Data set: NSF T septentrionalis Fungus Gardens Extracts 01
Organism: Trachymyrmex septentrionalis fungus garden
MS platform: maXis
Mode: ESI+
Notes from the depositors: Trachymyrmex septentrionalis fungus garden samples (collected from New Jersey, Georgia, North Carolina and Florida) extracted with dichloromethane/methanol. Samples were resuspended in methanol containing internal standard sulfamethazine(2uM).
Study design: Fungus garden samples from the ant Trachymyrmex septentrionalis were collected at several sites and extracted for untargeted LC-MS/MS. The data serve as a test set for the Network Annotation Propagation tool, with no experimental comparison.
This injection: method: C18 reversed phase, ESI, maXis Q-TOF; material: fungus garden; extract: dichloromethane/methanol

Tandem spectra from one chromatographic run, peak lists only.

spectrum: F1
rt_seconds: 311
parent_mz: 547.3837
peaks:
  547.381: 999
  251.148: 469
  417.090: 328
  247.079: 270
  545.367: 263
  315.084: 248
  342.142: 228
  383.146: 228
  283.115: 221
  189.156: 213
  401.137: 211
  409.300: 202
  382.887: 200
  459.260: 200
  235.115: 197
  302.195: 197
  234.105: 194
  204.100: 188

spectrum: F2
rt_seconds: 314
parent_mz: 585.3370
peaks:
  371.221: 999
  324.218: 680
  585.340: 440
  202.108: 346
  216.124: 231
  388.098: 203
  181.090: 164
  262.056: 152
  372.216: 144
  265.125: 138
  373.205: 125
  326.197: 118
  271.082: 116
  325.216: 116
  306.080: 115
  256.044: 112
  233.111: 109
  569.371: 109

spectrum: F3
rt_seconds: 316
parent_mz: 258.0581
peaks:
  185.097: 999
  186.100: 268
  241.155: 260
  194.110: 227
  179.064: 217
  242.110: 205
  183.112: 203
  227.084: 186
  197.949: 176
  214.053: 170
  211.226: 164
  195.110: 160
  210.099: 160
  184.115: 145
  203.933: 139
  256.264: 139
  225.985: 137
  227.148: 125

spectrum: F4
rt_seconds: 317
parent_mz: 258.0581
peaks:
  185.095: 999
  186.099: 169
  242.104: 155
  207.074: 109
  239.140: 92
  239.103: 87
  226.083: 84
  219.119: 81
  231.130: 77
  211.150: 73
  201.133: 70
  249.076: 67
  256.263: 64
  178.165: 59
  171.082: 55
  193.090: 48

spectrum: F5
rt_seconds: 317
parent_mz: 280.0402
peaks:
  280.044: 999
  234.194: 360
  215.085: 226
  233.186: 226
  278.183: 222
  219.083: 214
  263.184: 205
  213.087: 182
  187.110: 178
  219.059: 176
  218.107: 166
  223.166: 166
  221.165: 161
  235.109: 155
  191.087: 152
  203.079: 143
  216.086: 143
  206.110: 139

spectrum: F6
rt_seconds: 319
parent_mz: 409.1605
peaks:
  409.162: 999
  217.099: 133
  245.097: 108
  289.102: 108
  353.202: 97
  257.138: 96
  377.185: 91
  284.238: 85
  236.061: 74
  229.107: 66
  202.040: 63
  232.079: 63
  220.041: 63
  243.067: 61
  285.036: 58
  375.174: 58
  389.211: 58
  270.063: 56

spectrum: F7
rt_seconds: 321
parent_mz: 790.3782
peaks:
  387.179: 999
  409.161: 425
  267.122: 376
  388.182: 226
  286.095: 85
  268.126: 59
  346.124: 50
  281.102: 40
  389.184: 33

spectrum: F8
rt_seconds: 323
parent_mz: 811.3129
peaks:
  409.160: 999
  425.135: 923
  410.160: 448
  426.139: 196
  425.228: 189
  427.147: 162
  423.211: 124
  424.229: 106
  429.216: 96
  423.094: 87
  286.100: 83
  463.098: 77
  427.230: 77
  287.138: 76
  513.468: 75
  478.250: 73
  809.458: 73
  425.330: 73

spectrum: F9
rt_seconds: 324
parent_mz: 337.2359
peaks:
  258.035: 999
  271.205: 343
  274.182: 294
  243.208: 131
  257.272: 127
  246.192: 125
  194.088: 124
  257.157: 117
  310.174: 116
  247.087: 112
  214.076: 107
  242.232: 107
  233.189: 106
  317.123: 105
  283.055: 103
  300.204: 101
  313.310: 101
  198.068: 98

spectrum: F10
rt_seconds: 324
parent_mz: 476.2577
peaks:
  244.112: 999
  394.182: 211
  476.260: 161
  358.159: 121
  245.112: 87
  376.173: 80
  326.185: 61
  473.299: 54
  197.129: 53
  181.066: 52
  377.172: 51
  211.148: 49
  246.992: 46
  375.161: 42
  320.671: 41
  255.953: 40
  229.133: 40
  395.179: 38

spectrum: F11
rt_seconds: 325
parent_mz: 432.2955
peaks:
  432.293: 999
  414.293: 357
  384.020: 265
  335.188: 235
  356.046: 227
  262.223: 210
  236.146: 197
  243.218: 195
  328.037: 195
  267.992: 184
  283.238: 180
  236.122: 179
  416.323: 175
  216.140: 172
  344.998: 164
  329.210: 160
  196.100: 159
  235.098: 155

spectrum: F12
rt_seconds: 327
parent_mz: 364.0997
peaks:
  213.091: 999
  185.097: 148
  214.093: 111
  195.080: 78
  198.064: 52
  170.074: 50
  212.107: 33
  186.099: 33
  212.136: 33
  244.113: 33
  249.122: 32
  319.171: 32
  269.191: 31

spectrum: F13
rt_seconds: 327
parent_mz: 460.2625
peaks:
  244.111: 999
  360.174: 262
  326.190: 181
  245.112: 179
  460.265: 139
  458.087: 93
  361.177: 82
  362.264: 46
  287.103: 43
  379.196: 40
  219.119: 39
  311.103: 36
  235.095: 36
  249.168: 34
  382.100: 34
  378.153: 32
  187.119: 31
  343.184: 31

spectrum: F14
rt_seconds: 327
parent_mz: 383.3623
peaks:
  213.088: 999
  365.353: 372
  198.067: 251
  350.023: 214
  198.107: 208
  259.045: 196
  285.197: 190
  229.151: 169
  185.094: 168
  318.072: 161
  224.085: 159
  173.025: 154
  210.070: 152
  286.117: 150
  309.211: 148
  237.160: 145
  215.989: 143
  290.944: 141

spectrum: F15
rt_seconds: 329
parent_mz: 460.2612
peaks:
  244.111: 999
  360.173: 486
  245.115: 250
  361.175: 179
  326.186: 125
  362.184: 64
  460.264: 59
  358.114: 35
  243.103: 32
  380.161: 30

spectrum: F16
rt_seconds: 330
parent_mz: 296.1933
peaks:
  284.176: 999
  223.139: 692
  253.193: 414
  185.132: 207
  197.132: 189
  193.122: 177
  211.151: 176
  251.183: 163
  256.256: 135
  181.100: 113
  278.287: 112
  294.219: 96
  171.116: 95
  277.159: 94
  197.081: 89
  219.078: 84
  240.141: 82
  169.100: 80

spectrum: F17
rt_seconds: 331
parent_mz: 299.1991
peaks:
  299.198: 999
  284.178: 224
  197.131: 167
  211.146: 101
  183.115: 79
  285.177: 69
  238.169: 67
  253.193: 66
  240.231: 62
  195.114: 59
  223.147: 52
  193.119: 47
  169.099: 36
  239.180: 36
  198.136: 33
  209.130: 30
  281.191: 23
  194.113: 17

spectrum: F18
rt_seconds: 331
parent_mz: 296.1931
peaks:
  197.133: 999
  195.118: 516
  253.192: 433
  284.175: 424
  223.148: 413
  238.167: 359
  169.099: 342
  209.131: 337
  185.131: 263
  211.147: 206
  178.074: 200
  216.100: 175
  282.132: 168
  294.210: 164
  193.119: 149
  195.176: 149
  207.117: 149
  263.045: 143

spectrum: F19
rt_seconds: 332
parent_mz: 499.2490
peaks:
  499.248: 999
  224.236: 372
  270.242: 195
  225.238: 176
  271.243: 49
  339.175: 44
  223.078: 40
  483.264: 36
  496.254: 36
  288.075: 33
  296.190: 28
  225.089: 28
  230.152: 26
  296.163: 26
  213.102: 25
  202.080: 25
  497.281: 25
  293.152: 24

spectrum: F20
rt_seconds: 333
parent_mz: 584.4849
peaks:
  224.236: 999
  270.242: 502
  225.239: 158
  299.198: 123
  271.246: 79

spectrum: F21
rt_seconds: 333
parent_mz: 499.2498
peaks:
  224.235: 999
  499.248: 959
  270.244: 337
  271.246: 295
  497.265: 268
  225.236: 200
  497.193: 156
  339.174: 124
  215.130: 112
  354.225: 96
  251.187: 91
  231.134: 89
  207.226: 88
  311.061: 84
  333.114: 82
  254.061: 78
  382.007: 77
  293.152: 73

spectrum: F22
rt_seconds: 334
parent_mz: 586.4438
peaks:
  224.237: 999
  270.241: 599
  271.242: 129
  225.238: 88
  235.123: 63
  356.207: 44
  295.162: 38
  334.181: 36
  338.183: 36
  583.360: 35
  317.216: 35
  344.084: 35
  219.138: 35
  272.248: 34
  299.164: 34
  444.755: 34
  359.171: 33
  470.287: 33

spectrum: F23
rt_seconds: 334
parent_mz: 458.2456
peaks:
  244.112: 999
  376.164: 637
  377.170: 321
  245.117: 265
  458.248: 120
  360.173: 110
  270.247: 106
  290.041: 101
  455.252: 96
  238.121: 90
  245.031: 87
  436.199: 82
  248.100: 78
  358.149: 77
  208.200: 75
  266.056: 74
  199.064: 73
  263.095: 73

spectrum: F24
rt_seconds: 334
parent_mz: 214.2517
peaks:
  214.250: 999
  174.133: 135
  177.083: 129
  196.898: 101
  192.981: 80
  197.082: 75
  195.112: 57
  178.137: 47
  198.240: 42

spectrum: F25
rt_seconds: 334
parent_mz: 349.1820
peaks:
  303.178: 999
  304.182: 180
  236.113: 168
  246.096: 161
  266.112: 148
  297.102: 135
  347.184: 132
  203.105: 126
  179.104: 124
  197.089: 117
  215.086: 116
  255.076: 111
  195.097: 110
  253.192: 107
  214.124: 100
  305.207: 98
  231.082: 96
  349.179: 96

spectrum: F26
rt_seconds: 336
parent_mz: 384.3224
peaks:
  364.165: 999
  384.328: 534
  365.171: 519
  382.296: 415
  257.188: 275
  199.148: 179
  199.104: 152
  268.133: 152
  282.235: 149
  193.012: 146
  177.005: 143
  370.179: 141
  331.222: 140
  343.187: 133
  251.065: 130
  215.038: 128
  217.095: 122
  176.010: 118

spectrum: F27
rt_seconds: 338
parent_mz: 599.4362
peaks:
  224.237: 999
  597.337: 235
  267.148: 201
  283.150: 192
  597.279: 186
  358.175: 183
  364.283: 167
  416.172: 167
  270.242: 164
  583.280: 163
  244.112: 158
  233.130: 153
  295.187: 153
  389.079: 153
  327.203: 147
  339.196: 144
  407.099: 142
  540.307: 141

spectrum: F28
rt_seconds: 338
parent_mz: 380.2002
peaks:
  244.111: 999
  243.103: 865
  362.187: 849
  378.217: 257
  245.114: 242
  363.190: 224
  217.092: 172
  255.176: 119
  288.165: 109
  266.211: 104
  359.084: 103
  280.195: 102
  298.151: 102
  266.316: 101
  222.147: 97
  347.202: 97
  298.222: 96
  333.123: 96

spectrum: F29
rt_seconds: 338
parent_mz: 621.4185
peaks:
  621.417: 999
  224.234: 50
  263.085: 40
  512.237: 36
  377.171: 35
  225.237: 31
  377.972: 30
  424.737: 30
  304.141: 30
  209.092: 29
  385.075: 29
  602.365: 29
  367.180: 28
  474.178: 27
  468.180: 27
  502.115: 27
  440.202: 26
  233.120: 26

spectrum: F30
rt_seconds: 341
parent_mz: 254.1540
peaks:
  254.153: 999
  251.112: 237
  225.077: 233
  239.017: 206
  176.061: 143
  179.085: 129
  202.076: 129
  234.109: 128
  178.075: 122
  238.924: 121
  197.127: 119
  200.857: 99
  173.092: 95
  227.083: 92
  235.145: 92
  236.154: 85
  252.165: 64
  199.106: 63

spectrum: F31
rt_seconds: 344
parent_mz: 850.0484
peaks:
  808.000: 999
  809.005: 181
  409.172: 106
  465.256: 58
  465.168: 43
  387.189: 40
  466.222: 37
  467.240: 35
  331.120: 35
  467.207: 31
  675.983: 31

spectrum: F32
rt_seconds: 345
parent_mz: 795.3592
peaks:
  409.174: 999
  410.178: 230
  409.305: 125
  387.189: 93
  411.250: 80
  331.134: 76
  388.203: 58
  409.237: 55
  407.144: 43
  332.133: 42
  411.208: 42
  407.182: 37
  387.318: 35
  599.754: 34
  737.389: 33
  361.226: 32
  411.142: 32
  412.191: 31

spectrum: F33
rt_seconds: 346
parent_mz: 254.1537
peaks:
  254.153: 999
  212.165: 103
  240.112: 85
  197.040: 76
  219.078: 71
  236.116: 70
  207.074: 68
  196.123: 61
  211.082: 61
  239.142: 54
  208.131: 52
  232.017: 49
  247.949: 48
  238.120: 46
  183.118: 46
  227.098: 46
  231.087: 46
  195.032: 44

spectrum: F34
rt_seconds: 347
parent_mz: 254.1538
peaks:
  254.155: 999
  211.160: 130
  192.095: 105
  189.067: 89
  219.011: 86
  237.111: 74
  219.118: 73
  195.116: 72
  210.139: 70
  196.074: 69
  184.129: 68
  198.103: 67
  235.111: 66
  231.114: 64
  219.073: 59
  221.095: 59
  205.109: 57
  239.138: 54

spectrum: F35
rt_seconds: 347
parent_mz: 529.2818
peaks:
  276.135: 999
  294.148: 314
  277.136: 155
  254.151: 73
  279.138: 72
  527.218: 70
  235.115: 68
  304.130: 61
  315.055: 58
  511.259: 58
  350.162: 57
  181.104: 56
  337.181: 54
  511.361: 54
  299.069: 53
  331.130: 52
  421.038: 52
  451.174: 52

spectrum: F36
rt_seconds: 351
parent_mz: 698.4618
peaks:
  238.253: 999
  284.264: 636
  415.216: 513
  437.188: 244
  394.213: 232
  353.212: 203
  695.401: 186
  633.389: 179
  696.306: 179
  239.253: 175
  329.240: 170
  383.219: 170
  348.193: 168
  225.094: 158
  237.120: 158
  333.186: 156
  352.209: 151
  695.353: 151

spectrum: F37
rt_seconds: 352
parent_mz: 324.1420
peaks:
  277.143: 999
  309.035: 680
  187.109: 650
  240.229: 650
  197.132: 631
  308.296: 631
  322.208: 613
  231.041: 607
  243.158: 600
  251.114: 594
  175.061: 539
  279.119: 515
  205.192: 509
  215.089: 496
  240.168: 490
  201.127: 454
  240.093: 454
  255.082: 441

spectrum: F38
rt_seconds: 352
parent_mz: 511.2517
peaks:
  511.249: 999
  201.103: 290
  229.098: 130
  244.115: 130
  509.246: 125
  405.234: 117
  301.208: 114
  508.285: 112
  238.249: 104
  319.950: 97
  509.327: 95
  455.231: 94
  223.113: 91
  453.940: 88
  245.113: 86
  217.100: 82
  265.092: 81
  389.234: 81

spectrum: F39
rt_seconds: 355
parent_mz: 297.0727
peaks:
  268.263: 999
  214.994: 832
  215.978: 353
  282.281: 117
  197.968: 107
  216.988: 83
  169.972: 73
  269.265: 53
  217.974: 31

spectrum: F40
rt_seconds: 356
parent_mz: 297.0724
peaks:
  214.994: 999
  268.263: 734
  215.980: 452
  197.966: 165
  216.989: 118
  169.974: 64
  282.282: 53
  217.974: 45

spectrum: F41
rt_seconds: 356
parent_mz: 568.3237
peaks:
  226.252: 999
  214.995: 566
  272.257: 182
  297.074: 122
  227.258: 113
  215.996: 47
  216.989: 47
  273.260: 37
  298.082: 34

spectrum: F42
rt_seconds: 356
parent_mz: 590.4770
peaks:
  226.252: 999
  272.256: 355
  227.257: 267
  301.217: 59
  273.262: 48
  253.195: 47
  214.998: 46
  302.233: 37

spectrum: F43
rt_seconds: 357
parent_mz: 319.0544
peaks:
  317.212: 999
  183.114: 325
  197.134: 292
  254.197: 256
  229.122: 246
  227.109: 229
  213.162: 227
  286.193: 179
  220.139: 150
  195.118: 140
  185.132: 132
  229.163: 132
  215.146: 125
  217.155: 119
  271.200: 110
  243.143: 108
  230.198: 107
  212.255: 106

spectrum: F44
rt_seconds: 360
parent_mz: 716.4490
peaks:
  698.440: 999
  680.432: 362
  699.440: 315
  681.433: 153
  603.382: 129
  700.447: 113
  585.366: 82
  621.390: 64
  500.281: 59
  662.419: 39
  682.440: 35
  604.375: 34
  622.405: 31

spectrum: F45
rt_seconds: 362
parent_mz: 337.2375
peaks:
  337.241: 999
  206.113: 916
  274.138: 856
  335.102: 635
  275.200: 579
  318.080: 563
  199.152: 535
  235.113: 535
  191.072: 530
  275.134: 530
  217.196: 524
  259.135: 519
  185.015: 491
  316.234: 486
  253.100: 463
  299.198: 463
  224.168: 458
  271.213: 447

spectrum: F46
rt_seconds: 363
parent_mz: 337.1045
peaks:
  337.107: 999
  267.056: 272
  321.267: 248
  256.263: 242
  239.003: 227
  243.047: 225
  209.134: 219
  292.181: 215
  237.063: 201
  264.006: 199
  181.095: 192
  259.233: 186
  335.224: 186
  244.079: 184
  227.109: 180
  303.130: 178
  219.063: 176
  256.210: 176

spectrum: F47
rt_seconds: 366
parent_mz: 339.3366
peaks:
  339.334: 999
  322.313: 820
  323.311: 263
  237.223: 226
  219.213: 153
  271.113: 104
  254.263: 91
  252.269: 90
  211.077: 85
  256.262: 82
  297.187: 77
  190.132: 69
  337.123: 68
  263.101: 67
  205.100: 66
  255.199: 66
  336.260: 60
  291.177: 59

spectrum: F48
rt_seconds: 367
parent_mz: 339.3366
peaks:
  322.309: 999
  339.334: 563
  323.310: 313
  282.274: 99
  237.220: 98
  266.247: 78
  268.268: 71
  324.321: 66
  259.217: 53
  183.112: 50
  244.066: 50
  239.177: 49
  257.211: 47
  322.375: 47
  278.188: 45
  251.173: 44
  220.207: 44
  261.220: 43

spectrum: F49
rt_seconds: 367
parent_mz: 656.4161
peaks:
  252.269: 999
  298.273: 469
  253.270: 180
  339.249: 172
  299.274: 71
  339.342: 64
  654.398: 44
  654.354: 33
  319.207: 30

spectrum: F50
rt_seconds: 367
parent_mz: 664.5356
peaks:
  252.268: 999
  298.274: 610
  253.272: 161
  299.276: 115
  310.272: 35

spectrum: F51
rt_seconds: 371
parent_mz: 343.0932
peaks:
  261.015: 999
  262.016: 186
  228.031: 125
  215.998: 78
  240.230: 72
  264.017: 63
  263.014: 53
  200.051: 51
  311.215: 44
  192.027: 43
  257.132: 43
  258.182: 42
  243.089: 41
  297.165: 40
  234.137: 39
  210.193: 37
  242.997: 36
  225.126: 34

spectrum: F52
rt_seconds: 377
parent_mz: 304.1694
peaks:
  183.117: 999
  252.148: 440
  211.106: 330
  189.096: 314
  267.175: 308
  304.170: 306
  185.125: 263
  188.148: 263
  225.094: 257
  172.089: 245
  302.271: 235
  191.043: 225
  183.145: 223
  189.131: 213
  225.176: 213
  249.161: 207
  182.105: 205
  226.132: 193

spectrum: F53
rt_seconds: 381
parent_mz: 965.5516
peaks:
  337.179: 999
  338.177: 356
  339.185: 355
  371.201: 190
  211.151: 159
  963.524: 152
  575.283: 139
  664.230: 139
  565.213: 136
  583.229: 132
  902.347: 119
  253.208: 118
  382.222: 118
  493.296: 116
  664.435: 115
  335.153: 114
  955.292: 114
  756.165: 111

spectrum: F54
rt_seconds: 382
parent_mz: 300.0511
peaks:
  252.269: 999
  253.196: 265
  253.270: 197
  183.114: 189
  298.248: 149
  271.171: 140
  263.179: 113
  253.057: 112
  253.159: 109
  225.165: 107
  255.215: 103
  207.108: 86
  225.128: 86
  204.132: 83
  209.123: 83
  229.075: 82
  300.051: 79
  226.122: 77

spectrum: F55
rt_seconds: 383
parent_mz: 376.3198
peaks:
  376.321: 999
  244.112: 380
  230.097: 110
  217.088: 86
  374.278: 83
  246.102: 79
  215.085: 64
  217.203: 64
  248.167: 60
  202.113: 58
  287.165: 52
  317.130: 51
  255.209: 51
  293.231: 51
  374.242: 51
  344.122: 50
  267.204: 49
  317.007: 45

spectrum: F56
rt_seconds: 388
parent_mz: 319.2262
peaks:
  273.220: 999
  255.208: 959
  319.222: 867
  256.212: 565
  191.143: 338
  217.160: 330
  193.125: 300
  253.200: 248
  197.133: 244
  217.125: 234
  274.230: 215
  199.146: 208
  218.125: 203
  229.193: 180
  201.093: 157
  285.123: 154
  215.152: 150
  310.132: 147

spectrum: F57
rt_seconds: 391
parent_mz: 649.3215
peaks:
  649.321: 999
  353.352: 111
  266.284: 77
  647.343: 51
  354.351: 42
  336.322: 40
  381.223: 39
  351.199: 38
  408.223: 33
  293.208: 33
  316.171: 32
  185.094: 31
  647.302: 29
  331.131: 29
  632.397: 29
  228.180: 28
  269.229: 27
  211.163: 27

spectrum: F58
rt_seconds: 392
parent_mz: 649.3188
peaks:
  649.321: 999
  353.350: 259
  647.358: 160
  379.218: 133
  378.983: 127
  354.359: 103
  190.883: 69
  195.114: 68
  347.208: 61
  227.185: 60
  550.384: 59
  312.283: 58
  338.260: 57
  359.160: 56
  347.156: 56
  285.119: 55
  383.122: 55
  209.092: 54

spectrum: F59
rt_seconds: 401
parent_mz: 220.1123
peaks:
  220.110: 999
  205.087: 367
  204.079: 342
  203.084: 280
  178.079: 199
  202.074: 186
  191.086: 121
  217.087: 103
  167.989: 99
  218.097: 99
  176.061: 94
  218.132: 83
  203.117: 77
  207.932: 74
  212.960: 46

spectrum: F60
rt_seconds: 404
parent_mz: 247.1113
peaks:
  229.099: 999
  247.112: 648
  232.087: 385
  203.082: 336
  228.094: 275
  204.089: 254
  231.082: 253
  230.102: 217
  217.101: 205
  219.113: 199
  191.085: 186
  220.124: 145
  231.114: 142
  206.108: 115
  178.076: 108
  166.089: 94
  218.112: 92
  205.101: 91

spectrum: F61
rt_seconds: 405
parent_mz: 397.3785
peaks:
  397.378: 999
  380.349: 704
  379.313: 270
  215.086: 243
  362.340: 242
  245.093: 194
  253.088: 189
  231.081: 166
  316.206: 142
  237.090: 132
  395.219: 128
  228.095: 121
  232.083: 119
  334.136: 117
  247.068: 112
  181.102: 110
  229.105: 106
  246.102: 106

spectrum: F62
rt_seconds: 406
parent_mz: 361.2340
peaks:
  361.232: 999
  245.094: 370
  231.084: 272
  231.118: 164
  343.152: 130
  216.092: 127
  229.099: 122
  359.199: 112
  218.101: 95
  341.141: 94
  296.143: 88
  286.183: 87
  359.253: 85
  205.099: 85
  246.096: 82
  257.195: 80
  282.216: 78
  319.213: 77

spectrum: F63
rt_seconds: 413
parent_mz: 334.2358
peaks:
  269.226: 999
  287.238: 473
  270.232: 406
  213.159: 391
  315.212: 298
  229.199: 226
  332.206: 215
  195.116: 211
  302.160: 206
  231.178: 200
  332.233: 200
  317.213: 193
  180.143: 189
  241.196: 184
  319.202: 182
  243.213: 178
  189.130: 174
  289.077: 172

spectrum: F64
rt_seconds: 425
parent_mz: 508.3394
peaks:
  353.305: 999
  354.311: 274
  508.332: 112
  231.118: 81
  447.270: 67
  245.096: 61
  205.103: 54
  305.239: 51
  231.085: 50
  357.171: 48
  506.427: 46
  336.324: 46
  230.107: 45
  506.337: 44
  409.305: 42
  261.108: 41
  306.188: 41
  337.220: 41

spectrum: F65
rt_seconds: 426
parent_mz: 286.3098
peaks:
  239.179: 999
  241.195: 344
  240.182: 134
  183.116: 119
  286.308: 110
  197.131: 93
  257.186: 83
  170.105: 68
  242.196: 62
  258.195: 61
  185.133: 55
  203.111: 53
  169.118: 37
  184.121: 36
  224.038: 35
  257.020: 34
  197.096: 33

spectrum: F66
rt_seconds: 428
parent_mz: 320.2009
peaks:
  171.064: 999
  180.066: 652
  211.155: 205
  275.242: 203
  209.133: 168
  183.115: 160
  281.143: 155
  191.086: 151
  217.106: 151
  236.156: 140
  226.249: 133
  205.114: 129
  215.182: 128
  293.147: 119
  257.190: 118
  197.131: 115
  221.138: 115
  225.139: 115

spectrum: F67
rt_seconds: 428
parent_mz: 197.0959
peaks:
  178.077: 999
  179.082: 420
  176.062: 275
  181.072: 152
  180.088: 91
  179.109: 54

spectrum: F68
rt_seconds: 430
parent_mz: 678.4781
peaks:
  381.382: 999
  247.205: 660
  291.231: 593
  382.388: 250
  364.362: 180
  381.182: 164
  248.210: 160
  675.449: 152
  401.213: 143
  380.214: 123
  378.269: 121
  319.217: 118
  245.182: 117
  471.137: 115
  392.178: 114
  377.208: 111
  289.215: 111
  383.388: 109

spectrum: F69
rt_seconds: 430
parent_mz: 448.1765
peaks:
  448.174: 999
  404.182: 544
  229.105: 118
  446.277: 108
  405.188: 107
  393.208: 105
  255.122: 100
  325.303: 91
  289.116: 89
  179.088: 88
  182.098: 86
  250.048: 86
  304.143: 84
  327.188: 84
  320.062: 83
  251.183: 82
  184.122: 80
  233.150: 80

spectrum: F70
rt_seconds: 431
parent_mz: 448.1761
peaks:
  448.176: 999
  404.187: 773
  232.039: 104
  405.193: 65
  345.218: 58
  206.112: 57
  207.086: 55
  224.133: 55
  254.247: 52
  420.180: 52
  229.095: 51
  233.040: 48
  241.093: 48
  403.275: 48
  213.145: 47
  234.105: 46
  213.086: 45
  339.157: 44

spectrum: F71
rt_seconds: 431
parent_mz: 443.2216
peaks:
  272.056: 999
  228.069: 338
  382.209: 255
  287.200: 239
  427.364: 202
  191.106: 190
  239.126: 179
  203.137: 166
  219.076: 165
  441.389: 131
  440.221: 123
  269.196: 120
  243.296: 119
  223.191: 118
  237.157: 115
  440.329: 114
  241.100: 113
  211.060: 108

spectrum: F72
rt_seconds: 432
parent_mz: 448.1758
peaks:
  448.176: 999
  404.185: 689
  405.191: 142
  232.040: 77
  406.194: 51
  196.118: 40
  339.160: 35
  233.043: 32
  179.093: 31
  187.144: 29
  191.081: 29
  176.987: 28
  181.098: 27
  362.066: 27
  165.102: 27
  251.150: 25
  375.201: 24
  273.066: 23

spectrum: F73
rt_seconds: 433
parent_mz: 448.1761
peaks:
  448.176: 999
  404.186: 954
  405.188: 259
  406.184: 77
  232.041: 67
  173.134: 49

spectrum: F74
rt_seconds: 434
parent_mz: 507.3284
peaks:
  507.328: 999
  409.313: 110
  410.312: 35
  245.096: 19
  381.189: 15
  367.317: 15
  421.237: 15
  215.091: 14
  435.113: 13
  202.079: 13
  216.094: 12
  243.119: 11
  344.168: 10
  445.372: 10
  211.145: 9
  505.273: 9
  217.105: 9
  258.091: 9
